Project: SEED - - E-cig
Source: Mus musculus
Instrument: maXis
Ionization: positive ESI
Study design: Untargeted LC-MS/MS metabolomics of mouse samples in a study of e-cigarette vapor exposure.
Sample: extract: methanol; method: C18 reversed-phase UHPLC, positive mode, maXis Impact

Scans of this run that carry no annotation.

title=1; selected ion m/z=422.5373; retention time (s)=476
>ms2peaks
112.988 = 342
130.999 = 1000
149.007 = 355
318.491 = 203
328.495 = 203

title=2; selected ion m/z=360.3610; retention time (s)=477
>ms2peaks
91.054 = 258
92.055 = 42
268.299 = 807
269.302 = 176
360.362 = 1000

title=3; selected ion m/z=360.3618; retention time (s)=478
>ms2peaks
91.053 = 385
92.056 = 33
131.000 = 19
268.298 = 741
269.303 = 148
360.361 = 1000

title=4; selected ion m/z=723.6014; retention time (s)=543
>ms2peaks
184.070 = 10
723.601 = 1000

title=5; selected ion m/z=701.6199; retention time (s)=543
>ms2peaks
105.069 = 21
131.084 = 29
355.300 = 78
367.299 = 24
384.325 = 1000
385.329 = 251
386.333 = 40
401.352 = 561
402.355 = 151
403.358 = 25
665.599 = 383
666.602 = 184
667.607 = 47

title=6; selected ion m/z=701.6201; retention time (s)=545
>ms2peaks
105.068 = 32
117.068 = 28
131.083 = 40
355.299 = 93
356.302 = 29
367.299 = 27
384.325 = 1000
385.329 = 271
386.332 = 41
401.352 = 427
402.356 = 116
665.598 = 260
666.602 = 113
667.606 = 25

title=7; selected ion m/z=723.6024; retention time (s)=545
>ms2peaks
723.603 = 1000

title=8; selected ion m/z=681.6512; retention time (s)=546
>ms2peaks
100.110 = 70
117.137 = 25
364.357 = 206
365.361 = 58
381.383 = 1000
382.386 = 234
383.389 = 36
645.630 = 880
646.632 = 397
647.637 = 91
663.645 = 103
664.643 = 38
681.652 = 28

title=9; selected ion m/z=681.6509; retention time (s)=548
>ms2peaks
100.110 = 73
364.357 = 187
365.359 = 41
381.383 = 1000
382.386 = 263
383.391 = 34
645.631 = 706
646.632 = 285
647.633 = 69
663.642 = 58
664.639 = 21

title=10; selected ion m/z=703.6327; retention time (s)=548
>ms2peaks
105.069 = 19
131.081 = 20
184.072 = 125
355.294 = 19
384.326 = 313
385.330 = 90
386.329 = 29
401.351 = 110
402.354 = 59
665.606 = 126
666.599 = 53
682.596 = 21
703.634 = 1000

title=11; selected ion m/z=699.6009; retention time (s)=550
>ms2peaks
105.068 = 69
122.096 = 64
131.081 = 55
355.297 = 110
384.324 = 1000
385.332 = 290
400.317 = 271
401.350 = 433
402.354 = 120
417.346 = 381
418.356 = 61
665.601 = 135
681.595 = 264
682.604 = 193

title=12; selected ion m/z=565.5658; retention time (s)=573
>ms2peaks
281.291 = 141
282.277 = 917
283.281 = 184
299.305 = 244
300.309 = 31
309.327 = 136
310.309 = 1000
311.312 = 203
327.336 = 212
328.342 = 92
329.346 = 30
565.563 = 73

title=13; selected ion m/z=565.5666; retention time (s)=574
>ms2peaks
178.897 = 26
281.292 = 124
282.278 = 1000
283.281 = 238
284.285 = 41
299.302 = 185
300.312 = 55
309.325 = 128
310.309 = 938
311.313 = 270
327.334 = 238
328.338 = 70
565.567 = 86

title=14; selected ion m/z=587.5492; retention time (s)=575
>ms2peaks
558.016 = 23
586.047 = 21
587.549 = 1000

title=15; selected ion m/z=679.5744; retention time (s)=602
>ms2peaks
178.899 = 33
190.899 = 38
284.813 = 37
679.575 = 1000

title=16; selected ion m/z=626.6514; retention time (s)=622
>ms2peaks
190.902 = 68
394.969 = 48
456.992 = 72
476.996 = 59
477.987 = 56
478.994 = 72
539.998 = 46
541.008 = 200
542.007 = 79
559.014 = 62
622.034 = 49
623.031 = 1000
624.034 = 974
625.033 = 86

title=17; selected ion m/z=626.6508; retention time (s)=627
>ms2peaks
190.899 = 90
284.815 = 26
394.969 = 26
414.982 = 24
476.994 = 29
477.987 = 25
478.988 = 97
541.008 = 111
542.013 = 65
559.017 = 63
622.032 = 55
623.032 = 1000
624.033 = 817
625.034 = 77

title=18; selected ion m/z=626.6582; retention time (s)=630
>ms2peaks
190.900 = 79
331.950 = 68
456.992 = 49
476.999 = 43
478.986 = 71
540.006 = 45
541.009 = 213
542.012 = 69
559.023 = 58
560.024 = 44
622.030 = 92
623.034 = 1000
624.033 = 962
625.037 = 91

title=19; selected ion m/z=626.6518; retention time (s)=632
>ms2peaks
190.901 = 105
284.815 = 44
416.973 = 30
478.988 = 67
540.006 = 37
541.008 = 120
542.007 = 70
559.019 = 51
560.025 = 29
622.024 = 36
623.031 = 1000
623.382 = 31
624.034 = 759
625.031 = 111

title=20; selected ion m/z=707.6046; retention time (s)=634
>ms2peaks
184.072 = 69
190.900 = 30
707.608 = 1000

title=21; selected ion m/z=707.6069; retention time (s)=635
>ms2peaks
184.071 = 69
190.900 = 62
705.594 = 65
707.608 = 1000

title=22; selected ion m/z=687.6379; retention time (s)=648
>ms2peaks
188.907 = 45
190.900 = 604
191.904 = 110
192.899 = 45
208.909 = 66
685.428 = 68
685.625 = 66
687.639 = 1000

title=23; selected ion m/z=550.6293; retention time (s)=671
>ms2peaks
82.943 = 31
90.975 = 35
216.919 = 27
550.628 = 1000

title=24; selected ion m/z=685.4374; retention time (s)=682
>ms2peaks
80.947 = 22
158.962 = 45
216.921 = 19
685.437 = 1000

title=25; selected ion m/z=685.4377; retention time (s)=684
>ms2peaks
158.963 = 11
190.899 = 12
216.925 = 9
226.947 = 8
497.272 = 9
685.437 = 1000

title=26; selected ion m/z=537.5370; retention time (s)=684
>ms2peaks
281.294 = 118
282.278 = 1000
283.283 = 192
299.305 = 288
300.308 = 60
318.794 = 88
336.796 = 37
363.786 = 49
381.800 = 75
397.790 = 31
408.784 = 68
426.769 = 32
426.796 = 53
537.540 = 35

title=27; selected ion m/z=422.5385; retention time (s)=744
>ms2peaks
98.973 = 70
112.989 = 99
130.999 = 1000
149.010 = 612
164.983 = 94
167.021 = 114
289.942 = 116
331.954 = 108
351.961 = 84
373.964 = 92
377.018 = 78
393.964 = 97
413.975 = 155
415.971 = 105

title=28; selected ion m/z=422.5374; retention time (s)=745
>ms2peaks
58.960 = 61
98.973 = 78
100.991 = 72
112.988 = 97
131.000 = 1000
132.002 = 65
149.011 = 380
164.984 = 52
167.021 = 84
289.939 = 50
291.931 = 129
351.956 = 62
393.970 = 110
413.973 = 80
